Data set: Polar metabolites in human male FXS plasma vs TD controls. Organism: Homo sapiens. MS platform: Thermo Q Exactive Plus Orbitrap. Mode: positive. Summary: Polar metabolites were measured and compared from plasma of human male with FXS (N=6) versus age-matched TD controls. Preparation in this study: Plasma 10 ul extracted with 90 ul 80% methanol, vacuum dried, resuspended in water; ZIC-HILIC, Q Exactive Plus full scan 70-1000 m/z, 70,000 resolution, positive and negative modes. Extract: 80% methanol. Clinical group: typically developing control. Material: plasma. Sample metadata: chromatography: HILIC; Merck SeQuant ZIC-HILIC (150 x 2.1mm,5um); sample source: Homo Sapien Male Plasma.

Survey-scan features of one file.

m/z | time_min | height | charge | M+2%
168.069 | 0.29 | 3.8e6 | - | -
88.076 | 0.46 | 4.1e6 | - | -
125.071 | 0.48 | 2.3e6 | - | -
90.092 | 0.63 | 8.9e5 | 1 | -
95.061 | 0.68 | 7.2e5 | - | -
130.159 | 0.85 | 1.1e7 | 1 | -
95.061 | 0.97 | 7.9e5 | - | -
123.055 | 1.04 | 3.8e6 | - | -
131.118 | 1.26 | 1.4e6 | - | -
95.061 | 1.26 | 7.1e5 | - | -
123.055 | 1.28 | 3.8e6 | - | -
95.061 | 1.40 | 7.0e5 | - | -
88.076 | 1.50 | 4.6e6 | - | -
237.196 | 1.50 | 9.3e5 | - | -
145.133 | 1.52 | 6.1e5 | - | -
105.102 | 1.62 | 2.8e6 | - | -
95.061 | 1.62 | 7.4e5 | - | -
90.092 | 1.69 | 8.4e5 | - | -
619.490 | 1.79 | 1.3e6 | 1 | -
617.474 | 1.79 | 1.0e6 | 1 | -
557.456 | 1.81 | 6.7e5 | 1 | -
627.534 | 1.81 | 6.6e5 | 1 | -
561.487 | 1.81 | 6.3e5 | 1 | -
475.297 | 1.81 | 5.7e5 | 1 | -
279.231 | 1.83 | 4.6e6 | 1 | -
577.482 | 1.83 | 3.1e6 | 1 | -
281.247 | 1.83 | 2.7e6 | 1 | -
299.258 | 1.83 | 2.4e6 | 1 | -
595.492 | 1.83 | 2.2e6 | 1 | -
575.466 | 1.83 | 1.7e6 | 1 | -
612.519 | 1.83 | 1.2e6 | 1 | -
263.237 | 1.83 | 1.1e6 | 1 | -
579.498 | 1.83 | 1.0e6 | 1 | -
317.268 | 1.83 | 9.9e5 | 1 | -
297.242 | 1.83 | 9.8e5 | 1 | -
559.472 | 1.83 | 9.5e5 | 1 | -
593.477 | 1.83 | 8.0e5 | 1 | -
277.216 | 1.83 | 7.8e5 | 1 | -
597.509 | 1.83 | 7.0e5 | 1 | -
610.503 | 1.83 | 6.4e5 | 1 | -
